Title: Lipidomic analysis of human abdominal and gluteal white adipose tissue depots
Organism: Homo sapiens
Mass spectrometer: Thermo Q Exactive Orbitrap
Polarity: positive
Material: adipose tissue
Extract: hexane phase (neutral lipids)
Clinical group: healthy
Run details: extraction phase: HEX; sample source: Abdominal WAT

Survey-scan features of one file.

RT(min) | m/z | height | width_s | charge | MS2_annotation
14.93 | 632.6355 | 2.5e6 | 13 | 1 | C42H82NO2+
15.15 | 906.2604 | 1.7e6 | 11 | 1 |
15.20 | 739.5853 | 5.8e6 | 21 | 1 |
15.24 | 734.6300 | 1.0e7 | 21 | 1 | TG 42:3, C45H80O6 [M+NH4]+
15.24 | 656.5835 | 9.3e6 | 16 | 1 | TG 36:0, C39H74O6 [M+NH4]+
15.24 | 661.5389 | 4.7e6 | 13 | 1 | C39H74NaO6+
15.24 | 765.6012 | 1.8e6 | 24 | 1 |
15.29 | 708.6146 | 5.3e7 | 16 | 1 | TG 40:2, C43H78O6 [M+NH4]+
15.29 | 713.5696 | 2.5e7 | 13 | 1 | C43H78NaO6+
15.29 | 736.6441 | 6.2e6 | 16 | 1 |
15.29 | 729.5438 | 5.8e6 | 13 | 1 |
15.29 | 760.6456 | 3.4e6 | 21 | 1 | TG 44:4, C47H82O6 [M+NH4]+
15.33 | 606.6194 | 4.4e6 | 13 | 1 | C40H80NO2+
15.38 | 682.5995 | 1.4e8 | 13 | 1 | TG 38:1, C41H76O6 [M+NH4]+
15.38 | 687.5540 | 5.5e7 | 13 | 1 | C41H76O6 [M+Na]+
15.38 | 703.5280 | 1.2e7 | 13 | 1 |
15.38 | 409.3317 | 1.9e6 | 11 | 1 |
15.42 | 696.6148 | 3.0e6 | 54 | 1 | TG 39:1, C42H78O6 [M+NH4]+
15.46 | 786.6614 | 3.4e6 | 19 | 1 | TG 46:5, C49H84O6 [M+NH4]+
15.46 | 791.6170 | 1.8e6 | 22 | 1 |
15.56 | 656.5839 | 1.8e7 | 14 | 1 | TG 36:0, C39H74O6 [M+NH4]+
15.56 | 661.5392 | 9.5e6 | 14 | 1 |
15.56 | 677.5133 | 1.9e6 | 14 | 1 |
15.83 | 846.2944 | 7.8e6 | 11 | 1 |
15.83 | 413.2670 | 4.2e6 | 143 | 1 |
16.09 | 731.5596 | 4.7e6 | 35 | - |
16.18 | 684.6148 | 2.9e7 | 22 | 1 | TG 38:0, C41H78O6 [M+NH4]+
16.18 | 689.5700 | 1.1e7 | 22 | 1 | C41H78O6 [M+Na]+
16.18 | 867.7052 | 4.0e6 | 24 | 1 |
16.18 | 705.5442 | 2.2e6 | 19 | 1 |
16.23 | 862.7501 | 5.4e6 | 35 | 1 | C53H100NO7+
16.23 | 932.7919 | 2.2e6 | 22 | 1 |
16.27 | 741.6009 | 2.6e7 | 27 | 1 |
16.27 | 772.6453 | 9.7e6 | 16 | 1 |
16.27 | 764.6721 | 8.4e6 | 35 | 1 |
16.27 | 757.5751 | 5.6e6 | 27 | 1 |
16.27 | 914.7813 | 4.2e6 | 16 | 1 |
16.27 | 836.7343 | 3.6e6 | 19 | 1 |
16.27 | 919.7368 | 3.2e6 | 16 | 1 |
16.27 | 841.6892 | 2.7e6 | 22 | 1 |
16.27 | 777.6007 | 2.6e6 | 16 | 1 |
16.32 | 824.6767 | 5.3e6 | 13 | 1 | C52H90NO6+
16.32 | 906.7762 | 3.7e6 | 22 | 1 |
16.36 | 736.6460 | 7.3e7 | 24 | 1 |
16.36 | 888.7659 | 8.1e6 | 19 | 1 | C55H102NO7+
16.36 | 893.7212 | 5.4e6 | 19 | 1 | C55H98NaO7+
16.41 | 710.6306 | 7.3e7 | 35 | 1 | TG 40:1, C43H80O6 [M+NH4]+
16.41 | 715.5855 | 2.4e7 | 35 | 1 | C43H80O6 [M+Na]+
16.41 | 746.6298 | 9.5e6 | 14 | 1 | C46H84NO6+
16.41 | 751.5852 | 2.4e6 | 14 | 1 |
16.41 | 732.5632 | 2.2e6 | 35 | - |
16.45 | 798.6613 | 1.7e7 | 11 | 1 | C50H88NO6+
16.45 | 803.6166 | 4.5e6 | 14 | 1 |
16.50 | 788.6771 | 3.1e7 | 22 | 1 | TG 46:4, C49H86O6 [M+NH4]+
16.50 | 793.6324 | 1.2e7 | 22 | 1 | C49H86NaO6+
16.50 | 809.6073 | 2.7e6 | 22 | 1 |
16.59 | 762.6618 | 4.5e7 | 16 | 1 | TG 44:3, C47H84O6 [M+NH4]+
16.59 | 767.6170 | 1.8e7 | 16 | 1 | C47H84NaO6+
16.59 | 783.5919 | 4.0e6 | 16 | 1 |
16.59 | 838.6929 | 3.2e6 | 16 | 1 |
16.63 | 814.6928 | 1.8e7 | 19 | 1 | TG 48:5, C51H88O6 [M+NH4]+
16.63 | 819.6481 | 7.3e6 | 19 | 1 | C51H88NaO6+
16.63 | 634.6508 | 3.1e6 | 14 | 1 | C42H84NO2+
16.63 | 835.6230 | 1.7e6 | 19 | 1 |
16.68 | 864.7091 | 2.5e6 | 16 | 1 |
16.72 | 812.6776 | 9.1e6 | 14 | 1 | TG 48:6, C51H86O6 [M+NH4]+
16.72 | 920.3128 | 5.4e6 | 14 | 1 |
16.72 | 817.6329 | 4.4e6 | 14 | 1 | C51H86O6 [M+Na]+
16.77 | 724.6464 | 7.6e6 | 24 | 1 | TG 41:1, C44H82O6 [M+NH4]+
16.82 | 729.6017 | 3.6e6 | 22 | 1 |
16.86 | 698.6308 | 4.4e6 | 38 | 1 | C42H84NO6+
16.86 | 776.6772 | 3.8e6 | 48 | 1 | TG 45:3, C48H86O6 [M+NH4]+
16.86 | 703.5863 | 2.2e6 | 19 | 1 | C42H80NaO6+
16.86 | 781.6332 | 1.8e6 | 35 | 1 |
16.95 | 750.6620 | 6.7e6 | 35 | 1 | TG 43:2, C46H84O6 [M+NH4]+
16.95 | 755.6175 | 3.6e6 | 27 | 1 | C46H84O6 [M+Na]+
17.04 | 699.5971 | 4.8e6 | 13 | 1 |
17.04 | 869.7205 | 4.3e6 | 37 | 1 | C53H98NaO7+
17.04 | 721.5791 | 2.9e6 | 11 | 1 |
17.04 | 897.6953 | 2.2e6 | 16 | 1 |
17.08 | 845.6642 | 3.9e6 | 24 | 1 |
17.08 | 871.7347 | 2.3e6 | 21 | 1 |
17.17 | 921.7519 | 7.3e6 | 19 | 1 |
17.17 | 838.7494 | 2.9e6 | 29 | 1 |
17.17 | 908.7920 | 2.6e6 | 27 | 1 |
17.22 | 916.7968 | 1.3e7 | 19 | 1 |
17.31 | 743.6168 | 3.9e7 | 19 | 1 |
17.31 | 890.7814 | 3.4e7 | 19 | 1 | C55H100O7 [M+NH4]+
17.31 | 895.7365 | 1.4e7 | 19 | 1 |
17.31 | 759.5908 | 7.0e6 | 19 | 1 |
17.31 | 911.7113 | 1.7e6 | 19 | 1 |
17.35 | 738.6620 | 2.7e8 | 18 | 1 | TG 42:1, C45H84O6 [M+NH4]+
17.35 | 790.6927 | 2.5e8 | 18 | 1 | TG 46:3, C49H88O6 [M+NH4]+
17.35 | 795.6475 | 2.9e7 | 18 | 1 | C49H88O6 [M+Na]+
17.35 | 826.6919 | 1.2e7 | 13 | 1 | C50H93NNaO6+
17.35 | 840.7084 | 8.9e6 | 40 | 1 | TG 50:6, C53H90O6 [M+NH4]+
17.35 | 811.6237 | 6.1e6 | 16 | 1 |
17.44 | 712.6465 | 1.4e8 | 13 | 1 | TG 40:0, C43H82O6 [M+NH4]+
17.44 | 717.6015 | 1.5e7 | 18 | 1 | C43H82O6 [M+Na]+
17.44 | 864.7657 | 9.3e6 | 29 | 1 | C53H102NO7+
17.44 | 467.4105 | 2.5e6 | 16 | 1 | C29H55O4+
17.44 | 733.5755 | 2.1e6 | 18 | 1 |
17.44 | 439.3790 | 2.0e6 | 18 | 1 | C27H52O5 [M+H-H2O]+
17.44 | 834.7189 | 1.9e6 | 29 | 1 |
17.44 | 465.3947 | 1.8e6 | 18 | 1 | C29H53O4+
17.48 | 764.6776 | 3.5e8 | 21 | 1 |
17.48 | 816.7085 | 1.9e8 | 26 | 1 |
17.48 | 800.6773 | 5.8e7 | 10 | 1 | C50H90NO6+
17.48 | 769.6324 | 3.4e7 | 34 | 1 |
17.48 | 785.6073 | 6.6e6 | 34 | 1 |
17.48 | 805.6331 | 3.9e6 | 13 | 1 |
17.57 | 866.7783 | 3.7e6 | 50 | 1 |
17.57 | 995.3328 | 3.0e6 | 13 | 1 |
17.57 | 994.3308 | 2.8e6 | 13 | - |
17.61 | 880.7181 | 2.8e7 | 13 | 1 |
17.61 | 821.6637 | 2.1e7 | 29 | 1 |
17.61 | 837.6394 | 4.4e6 | 29 | 1 |
17.61 | 885.6726 | 3.4e6 | 13 | 1 |
17.61 | 863.6926 | 1.8e6 | 13 | 1 |
17.66 | 774.6618 | 8.8e6 | 13 | 1 | C48H84O6 [M+NH4]+
17.70 | 866.7244 | 2.1e7 | 16 | 1 | TG 52:7, C55H92O6 [M+NH4]+
17.70 | 854.7245 | 2.2e6 | 45 | 1 | TG 51:6, C54H92O6 [M+NH4]+
17.70 | 1128.3170 | 1.7e6 | 11 | 1 |
17.75 | 868.7399 | 7.4e7 | 45 | 1 |
17.75 | 918.7554 | 1.3e7 | 26 | 1 | TG 56:9, C59H96O6 [M+NH4]+
17.75 | 871.6800 | 3.0e6 | 18 | 1 |
17.79 | 842.7241 | 1.1e8 | 26 | 1 | TG 50:5, C53H92O6 [M+NH4]+
17.79 | 847.6794 | 1.7e7 | 24 | 1 | C53H92O6 [M+Na]+
17.79 | 863.6536 | 4.0e6 | 24 | 1 |
17.84 | 894.7557 | 8.6e7 | 37 | 1 |
17.84 | 840.7089 | 2.9e7 | 11 | 1 | TG 50:6, C53H90O6 [M+NH4]+
17.84 | 892.7402 | 2.1e7 | 19 | 1 | TG 54:8, C57H94O6 [M+NH4]+
17.84 | 845.6644 | 5.2e6 | 13 | 1 |
17.84 | 897.6947 | 3.4e6 | 16 | 1 | C57H94NaO6+
17.88 | 899.7107 | 1.4e7 | 29 | 1 |
17.88 | 915.6849 | 3.2e6 | 26 | 1 |
17.92 | 752.6778 | 4.4e7 | 16 | 1 | TG 43:1, C46H86O6 [M+NH4]+
17.92 | 804.7091 | 2.8e7 | 24 | 1 | TG 47:3, C50H90O6 [M+NH4]+
17.92 | 944.7714 | 1.2e7 | 21 | 1 | TG 58:10, C61H98O6 [M+NH4]+
17.92 | 757.6330 | 8.9e6 | 16 | 1 | C46H86NaO6+
17.92 | 949.7265 | 2.5e6 | 21 | 1 |
17.97 | 809.6645 | 5.6e6 | 24 | 1 |
17.97 | 920.8245 | 5.5e6 | 53 | 1 |
18.01 | 778.6934 | 3.3e7 | 32 | 1 | TG 45:2, C48H88O6 [M+NH4]+
18.01 | 726.6621 | 1.9e7 | 19 | 1 | TG 41:0, C44H84O6 [M+NH4]+
18.01 | 918.8125 | 9.8e6 | 45 | - |
18.01 | 783.6487 | 7.2e6 | 29 | 1 | C48H88O6 [M+Na]+
18.01 | 731.6175 | 4.3e6 | 19 | 1 |
18.01 | 924.7725 | 3.1e6 | 24 | 1 |
18.10 | 873.6951 | 1.3e7 | 40 | 1 |
18.10 | 889.6693 | 3.1e6 | 37 | 1 |
18.14 | 892.7972 | 1.8e7 | 24 | 1 | C55H106NO7+
18.14 | 897.7567 | 8.8e6 | 32 | 1 | C55H102NaO7+
18.14 | 925.7255 | 3.3e6 | 24 | 1 |
18.14 | 835.6800 | 2.6e6 | 26 | 1 | C52H92O6 [M+Na]+
18.14 | 923.7112 | 2.2e6 | 13 | 1 |
18.19 | 830.7242 | 1.5e7 | 32 | 1 | TG 49:4, C52H92O6 [M+NH4]+
18.19 | 918.7558 | 1.2e7 | 16 | 1 | TG 56:9, C59H96O6 [M+NH4]+
18.23 | 968.7711 | 3.1e6 | 13 | 1 | C63H102NO6+
18.27 | 880.7402 | 2.1e6 | 29 | 1 |
18.27 | 862.7491 | 2.1e6 | 16 | 1 |
18.32 | 797.6637 | 4.2e7 | 16 | 1 |
18.32 | 813.6382 | 6.9e6 | 16 | 1 |
18.32 | 866.7800 | 4.7e6 | 21 | 1 |
18.32 | 792.6484 | 3.8e6 | 29 | - |
18.32 | 793.6354 | 2.3e6 | 10 | - |
18.36 | 856.7397 | 1.4e7 | 26 | 1 | TG 51:5, C54H94O6 [M+NH4]+
18.36 | 854.7253 | 2.4e6 | 13 | - | TG 51:6, C54H92O6 [M+NH4]+
18.40 | 919.8162 | 6.2e6 | 45 | - |
18.40 | 836.7334 | 5.2e6 | 16 | 1 |
18.40 | 521.4573 | 4.9e6 | 18 | - | C33H61O4+
18.40 | 906.7561 | 2.2e6 | 34 | 1 | TG 55:8, C58H96O6 [M+NH4]+
18.45 | 818.7241 | 9.9e8 | 21 | 1 |
18.45 | 766.6933 | 7.5e8 | 18 | 1 | TG 44:1, C47H88O6 [M+NH4]+
18.45 | 823.6789 | 3.6e7 | 31 | 1 |
18.45 | 771.6481 | 3.1e7 | 16 | 1 | C47H88O6 [M+Na]+
18.45 | 839.6536 | 5.6e6 | 31 | 1 |
18.45 | 787.6236 | 3.8e6 | 18 | 1 |
18.45 | 549.4894 | 3.2e6 | 16 | 1 |
18.45 | 522.4607 | 2.8e6 | 13 | - |
18.45 | 891.6677 | 2.6e6 | 23 | - |
18.49 | 493.4258 | 5.1e6 | 21 | 1 | C31H57O4+
18.49 | 577.5192 | 2.6e6 | 13 | 1 | C37H69O4+
18.49 | 906.8079 | 2.1e6 | 18 | 1 |
18.54 | 547.4727 | 3.0e6 | 29 | - | C35H63O4+
18.58 | 792.7088 | 7.6e8 | 31 | 1 | TG 46:2, C49H90O6 [M+NH4]+
18.58 | 495.4417 | 5.1e6 | 16 | 1 | C31H59O4+
18.58 | 467.4103 | 3.8e6 | 24 | 1 | C29H55O4+
18.58 | 519.4413 | 3.7e6 | 21 | 1 |
18.58 | 575.5049 | 2.0e6 | 18 | 1 | C37H67O4+
18.62 | 844.7395 | 5.6e8 | 36 | 1 | TG 50:4, C53H94O6 [M+NH4]+
18.62 | 740.6774 | 2.8e8 | 16 | 1 |
18.62 | 745.6323 | 1.1e7 | 16 | 1 |
18.62 | 792.7700 | 3.7e6 | 29 | - |
18.62 | 970.7860 | 3.0e6 | 21 | 1 | C63H104NO6+
18.62 | 523.4729 | 2.6e6 | 13 | 1 | C33H63O4+
18.67 | 828.7076 | 7.0e6 | 13 | 1 |
18.67 | 944.7693 | 3.2e6 | 13 | 1 |
18.67 | 587.5541 | 1.9e6 | 13 | 1 |
18.75 | 896.7702 | 5.8e8 | 21 | 1 | TG 54:6, C57H98O6 [M+NH4]+
18.75 | 849.6947 | 2.5e7 | 39 | 1 | C53H94NaO6+
18.75 | 865.6687 | 4.1e6 | 31 | 1 |
18.75 | 844.6741 | 2.4e6 | 34 | - |
18.75 | 914.7815 | 1.7e6 | 47 | 1 | C55H105NNaO7+
18.80 | 901.7251 | 2.9e7 | 18 | 1 | C57H98O6 [M+Na]+
18.80 | 882.7543 | 7.3e6 | 70 | 1 | TG 53:6, C56H96O6 [M+NH4]+
18.80 | 917.7014 | 5.1e6 | 18 | 1 |
18.80 | 896.6979 | 2.6e6 | 13 | 1 |
18.84 | 894.7551 | 9.7e7 | 18 | 1 |
18.84 | 946.7861 | 6.9e7 | 16 | 1 |
18.84 | 899.7121 | 4.6e6 | 16 | 1 |
18.84 | 951.7397 | 3.2e6 | 16 | 1 |
18.84 | 802.6957 | 2.6e6 | 16 | 1 |
18.88 | 888.7664 | 3.8e6 | 16 | 1 | C55H98O7 [M+NH4]+
18.93 | 870.7553 | 6.2e8 | 16 | 1 | TG 52:5, C55H96O6 [M+NH4]+
18.93 | 806.7247 | 1.3e8 | 29 | 1 | TG 47:2, C50H92O6 [M+NH4]+
18.93 | 875.7100 | 3.1e7 | 21 | 1 | C55H96O6 [M+Na]+
18.93 | 908.7706 | 8.3e6 | 44 | 1 | TG 55:7, C58H98O6 [M+NH4]+
18.93 | 891.6857 | 5.8e6 | 21 | 1 |
18.93 | 752.6745 | 2.1e6 | 16 | 1 | TG 43:1, C46H86O6 [M+NH4]+
18.93 | 944.7018 | 1.7e6 | 13 | - |
18.97 | 920.7707 | 1.5e8 | 16 | 1 |
18.97 | 868.7401 | 7.2e7 | 13 | 1 | TG 52:6, C55H94O6 [M+NH4]+
18.97 | 925.7253 | 8.4e6 | 16 | 1 |
18.97 | 873.6979 | 4.0e6 | 16 | 1 | C55H94NaO6+
18.97 | 972.8006 | 3.8e6 | 21 | 1 | C63H106NO6+
18.97 | 941.7040 | 1.8e6 | 21 | 1 |
19.06 | 832.7404 | 1.4e8 | 21 | 1 | TG 49:3, C52H94O6 [M+NH4]+
19.06 | 780.7091 | 1.2e8 | 16 | 1 | TG 45:1, C48H90O6 [M+NH4]+
19.06 | 837.6951 | 9.7e6 | 18 | 1 |
19.06 | 785.6637 | 8.8e6 | 16 | 1 | C48H90NaO6+
19.10 | 889.7267 | 3.8e6 | 18 | 1 |
19.10 | 804.7807 | 3.4e6 | 13 | 1 |
19.14 | 858.7557 | 9.9e7 | 29 | 1 | TG 51:4, C54H96O6 [M+NH4]+
19.14 | 884.7710 | 5.0e7 | 21 | 1 |
19.14 | 811.6802 | 9.7e6 | 23 | 1 | C50H92O6 [M+Na]+
19.14 | 863.7115 | 7.1e6 | 18 | 1 | C54H96O6 [M+Na]+
19.19 | 948.8021 | 6.7e7 | 13 | 1 |
19.19 | 754.6935 | 5.2e7 | 13 | 1 | TG 43:0, C46H88O6 [M+NH4]+
19.19 | 953.7563 | 4.6e6 | 10 | 1 |
19.19 | 759.6498 | 3.7e6 | 13 | 1 | C46H88NaO6+
19.23 | 927.7414 | 1.2e7 | 21 | 1 |
19.23 | 934.7870 | 6.3e6 | 16 | 1 | TG 57:8, C60H100O6 [M+NH4]+
19.23 | 921.8310 | 3.3e6 | 18 | - |
19.23 | 926.7972 | 2.6e6 | 21 | 1 |
19.23 | 943.7084 | 2.5e6 | 31 | 1 |
19.23 | 778.7677 | 1.7e6 | 13 | - |
19.27 | 922.7866 | 2.0e8 | 18 | 1 | TG 56:7, C59H100O6 [M+NH4]+
19.32 | 851.7102 | 4.6e7 | 16 | 1 | C53H96O6 [M+Na]+
19.32 | 867.6835 | 6.3e6 | 13 | 1 |
19.32 | 919.6977 | 3.7e6 | 13 | 1 |
19.36 | 548.4760 | 1.9e6 | 37 | - |
19.40 | 825.6952 | 3.3e7 | 16 | 1 | C51H94O6 [M+Na]+
19.40 | 575.5041 | 5.5e6 | 21 | 1 |
19.40 | 841.6681 | 3.6e6 | 18 | 1 |
19.40 | 603.5355 | 3.0e6 | 13 | 1 | C39H72O5 [M+H-H2O]+
19.45 | 820.7406 | 1.4e9 | 31 | 1 | TG 48:2, C51H94O6 [M+NH4]+
19.45 | 521.4575 | 7.4e6 | 24 | 1 | C33H61O4+
19.45 | 893.7006 | 3.9e6 | 13 | - |
19.45 | 873.7035 | 2.9e6 | 16 | - |
19.49 | 547.4734 | 5.8e6 | 34 | - | C35H63O4+
19.54 | 549.4887 | 7.4e6 | 18 | 1 | C35H65O4+
19.54 | 601.5192 | 3.9e6 | 16 | 1 | C39H70O5 [M+H-H2O]+
19.54 | 846.8647 | 3.7e6 | 29 | - |
19.54 | 829.7291 | 2.5e6 | 26 | - | C53H97O6+
19.54 | 846.6235 | 2.1e6 | 29 | - |
19.58 | 846.7560 | 1.6e9 | 29 | 1 | TG 50:3, C53H96O6 [M+NH4]+
19.58 | 898.7864 | 1.0e9 | 21 | 1 | TG 54:5, C57H100O6 [M+NH4]+
19.58 | 794.7249 | 7.5e8 | 16 | 1 |
19.58 | 903.7421 | 1.7e7 | 39 | 1 | C57H100O6 [M+Na]+
19.58 | 799.6793 | 1.5e7 | 18 | 1 |
19.58 | 577.5207 | 3.2e6 | 16 | 1 |
19.58 | 795.6508 | 2.5e6 | 10 | - |
19.58 | 795.7896 | 2.3e6 | 10 | - |
19.58 | 899.6693 | 1.7e6 | 11 | - |
19.62 | 573.4889 | 2.3e6 | 24 | 1 |
19.62 | 881.7612 | 1.9e6 | 21 | - |
19.71 | 820.6364 | 1.7e6 | 11 | - |
19.75 | 523.4735 | 6.3e6 | 16 | 1 | C33H63O4+
19.75 | 599.5050 | 2.1e6 | 24 | 1 |
19.80 | 768.7092 | 2.9e8 | 16 | 1 |
19.80 | 948.8023 | 5.0e7 | 16 | 1 |
19.80 | 773.6657 | 7.4e6 | 16 | 1 |
19.80 | 872.8414 | 6.0e6 | 39 | 1 |
19.80 | 495.4414 | 4.0e6 | 29 | 1 | C31H60O5 [M+H-H2O]+
19.80 | 855.7412 | 2.2e6 | 31 | 1 |
19.80 | 974.8232 | 2.2e6 | 31 | - | TG 60:9, C63H104O6 [M+NH4]+
19.84 | 872.7716 | 1.5e9 | 26 | 1 |
19.89 | 877.7262 | 3.8e7 | 26 | 1 |
19.89 | 910.7872 | 1.0e7 | 26 | 1 | TG 55:6, C58H100O6 [M+NH4]+
19.89 | 893.7018 | 5.4e6 | 26 | 1 |
19.89 | 806.7230 | 3.4e6 | 21 | 1 | TG 47:2, C50H92O6 [M+NH4]+
19.93 | 922.7866 | 2.5e8 | 16 | 1 |
19.93 | 927.7410 | 8.2e6 | 13 | 1 |
19.93 | 945.7103 | 2.1e6 | 21 | - |
20.02 | 834.7564 | 3.7e8 | 26 | 1 | TG 49:2, C52H96O6 [M+NH4]+
20.02 | 886.7866 | 1.9e8 | 23 | 1 | TG 53:4, C56H100O6 [M+NH4]+
20.02 | 839.7111 | 1.4e7 | 23 | 1 |
20.02 | 891.7411 | 6.0e6 | 23 | 1 |
20.06 | 780.7083 | 3.7e6 | 13 | 1 | TG 45:1, C48H90O6 [M+NH4]+
20.10 | 896.7709 | 8.7e7 | 13 | 1 | TG 54:6, C57H98O6 [M+NH4]+
20.10 | 901.7283 | 3.4e6 | 13 | 1 |
20.10 | 860.8582 | 3.3e6 | 16 | 1 |
20.10 | 860.7024 | 2.9e6 | 13 | - |
20.10 | 881.6975 | 2.4e6 | 13 | 1 |
20.15 | 860.7716 | 5.1e8 | 16 | 1 | TG 51:3, C54H98O6 [M+NH4]+
20.15 | 808.7406 | 3.4e8 | 16 | 1 |
20.15 | 950.8175 | 1.1e8 | 18 | 1 | TG 58:7, C61H104O6 [M+NH4]+
20.15 | 865.7264 | 1.9e7 | 16 | 1 |
20.15 | 813.6953 | 1.4e7 | 13 | 1 |
20.15 | 936.8023 | 6.6e6 | 18 | 1 | TG 57:7, C60H102O6 [M+NH4]+
20.15 | 976.8319 | 4.0e6 | 26 | 1 | TG 60:8, C63H106O6 [M+NH4]+
20.15 | 955.7728 | 3.9e6 | 16 | 1 | C61H104NaO6+
20.15 | 563.5044 | 1.8e6 | 18 | 1 | C36H67O4+
20.15 | 829.6679 | 1.7e6 | 13 | 1 |
20.19 | 912.8021 | 2.1e7 | 21 | 1 | TG 55:5, C58H102O6 [M+NH4]+
20.23 | 924.8021 | 5.2e8 | 16 | 1 | TG 56:6, C59H102O6 [M+NH4]+
20.23 | 929.7569 | 2.1e7 | 13 | 1 | C59H102NaO6+
20.23 | 945.7329 | 3.2e6 | 13 | 1 |
20.23 | 880.7777 | 3.1e6 | 21 | 1 |
20.28 | 787.6809 | 2.2e6 | 13 | - | C48H92NaO6+
20.32 | 782.7246 | 5.6e7 | 13 | 1 | TG 45:0, C48H92O6 [M+NH4]+
20.32 | 895.7157 | 4.4e6 | 13 | 1 |
20.36 | 879.7416 | 4.3e7 | 13 | 1 |
20.36 | 575.5046 | 1.1e7 | 44 | 1 | C37H67O4+
20.36 | 874.9272 | 2.7e6 | 10 | - |
20.36 | 854.7659 | 2.4e6 | 13 | 1 |
20.45 | 905.7562 | 2.0e7 | 13 | 1 |
20.45 | 900.8760 | 9.3e6 | 16 | - |
20.45 | 603.5362 | 5.5e6 | 18 | 1 | C39H71O4+
20.45 | 900.9222 | 3.2e6 | 16 | - |
20.49 | 900.8022 | 1.9e9 | 16 | 1 |
20.49 | 848.8392 | 7.6e6 | 13 | - |
20.49 | 921.7271 | 2.4e6 | 13 | 1 |
20.54 | 848.7721 | 1.8e9 | 16 | 1 | TG 50:2, C53H98O6 [M+NH4]+
20.54 | 853.7271 | 1.9e7 | 16 | 1 | C53H98O6 [M+Na]+
20.54 | 549.4888 | 9.4e6 | 29 | - | C35H65O4+
20.54 | 900.7299 | 9.3e6 | 13 | - |
20.54 | 850.6930 | 2.4e6 | 11 | - |
20.62 | 601.5202 | 7.3e6 | 26 | 1 | C39H69O4+
20.62 | 874.9518 | 1.9e6 | 18 | - |
20.67 | 874.8578 | 9.4e6 | 39 | 1 |
20.67 | 577.5201 | 8.7e6 | 21 | 1 | C37H69O4+
20.67 | 881.7479 | 4.8e6 | 31 | - |
20.67 | 857.7622 | 3.0e6 | 16 | - |
20.67 | 858.7646 | 2.6e6 | 13 | 1 |
20.67 | 875.9292 | 1.8e6 | 16 | - |
20.71 | 874.7872 | 2.5e9 | 18 | 1 |
20.71 | 822.6918 | 4.7e6 | 18 | - |
20.71 | 550.4921 | 4.0e6 | 29 | - |
20.71 | 875.6752 | 3.6e6 | 24 | - |
20.71 | 895.7165 | 3.1e6 | 24 | 1 |
20.71 | 822.8605 | 2.6e6 | 16 | - |
20.75 | 822.7562 | 1.2e9 | 18 | 1 | TG 48:1, C51H96O6 [M+NH4]+
20.75 | 827.7108 | 1.3e7 | 29 | 1 | C51H96O6 [M+Na]+
20.75 | 830.7606 | 2.1e6 | 37 | - |
20.84 | 856.7751 | 4.0e6 | 18 | 1 |
20.89 | 853.7267 | 2.2e7 | 21 | 1 | C53H98O6 [M+Na]+
20.89 | 551.5047 | 7.4e6 | 18 | 1 | C35H67O4+
20.89 | 848.7052 | 5.5e6 | 13 | - |
20.89 | 869.7009 | 2.2e6 | 24 | - | C53H98KO6+
20.89 | 850.6930 | 1.8e6 | 16 | - |
20.89 | 804.7458 | 1.8e6 | 16 | 1 | C51H98NO5+
20.93 | 796.7404 | 5.9e8 | 13 | 1 | TG 46:0, C49H94O6 [M+NH4]+
20.93 | 952.8327 | 3.3e7 | 37 | - | TG 58:6, C61H106O6 [M+NH4]+
20.93 | 523.4730 | 1.1e7 | 16 | 1 | C33H63O4+
20.97 | 801.6952 | 1.3e7 | 16 | 1 | C49H94NaO6+
20.97 | 912.8010 | 4.6e6 | 23 | - | TG 55:5, C58H102O6 [M+NH4]+
20.97 | 887.7900 | 4.0e6 | 23 | - |
21.02 | 950.8176 | 2.9e7 | 16 | 1 |
21.02 | 834.7551 | 8.4e6 | 18 | 1 | TG 49:2, C52H96O6 [M+NH4]+
21.06 | 926.8176 | 1.8e8 | 16 | 1 | TG 56:5, C59H104O6 [M+NH4]+
21.06 | 914.8174 | 4.4e7 | 23 | 1 | TG 55:4, C58H104O6 [M+NH4]+
21.06 | 930.8353 | 2.0e6 | 18 | - |
21.06 | 589.5200 | 2.0e6 | 18 | - | C38H69O4+
21.10 | 862.7872 | 8.7e8 | 16 | 1 | TG 51:2, C54H100O6 [M+NH4]+
21.10 | 867.7419 | 2.6e7 | 16 | 1 |
21.10 | 978.8479 | 5.2e6 | 23 | 1 | TG 60:7, C63H108O6 [M+NH4]+
21.10 | 931.7730 | 4.1e6 | 16 | 1 | C59H104O6 [M+Na]+
21.10 | 883.7169 | 2.5e6 | 13 | 1 | C54H100KO6+
21.10 | 882.7922 | 2.3e6 | 23 | - |
21.10 | 935.7290 | 2.0e6 | 13 | 1 |
21.15 | 810.7561 | 1.2e8 | 13 | 1 |
21.15 | 860.7713 | 1.5e7 | 16 | 1 | TG 51:3, C54H98O6 [M+NH4]+
21.15 | 808.7393 | 8.8e6 | 13 | 1 |
21.15 | 780.7454 | 4.8e6 | 16 | 1 | C49H94O5 [M+NH4]+
21.15 | 815.7114 | 4.3e6 | 13 | 1 |
21.15 | 832.7768 | 4.1e6 | 21 | 1 | C53H98O5 [M+NH4]+
21.15 | 934.8217 | 2.7e6 | 13 | 1 | C61H108NO5+
21.19 | 888.8022 | 3.5e8 | 29 | 1 | TG 53:3, C56H102O6 [M+NH4]+
21.19 | 924.8018 | 3.0e7 | 10 | 1 | TG 56:6, C59H102O6 [M+NH4]+
21.19 | 893.7572 | 1.1e7 | 16 | 1 | C56H102NaO6+
21.19 | 806.7608 | 4.3e6 | 23 | 1 | C51H96O5 [M+NH4]+
21.19 | 563.5044 | 3.9e6 | 21 | 1 | C36H67O4+
21.19 | 391.2849 | 2.1e6 | 26 | 1 |
21.23 | 836.7720 | 6.7e8 | 10 | 1 | TG 49:1, C52H98O6 [M+NH4]+
21.23 | 841.7269 | 2.3e7 | 10 | 1 | C52H98O6 [M+Na]+
21.23 | 940.8335 | 5.5e6 | 16 | 1 | TG 57:5, C60H106O6 [M+NH4]+
21.23 | 537.4889 | 3.0e6 | 16 | 1 | C34H65O4+
21.23 | 858.7934 | 2.6e6 | 16 | 1 |
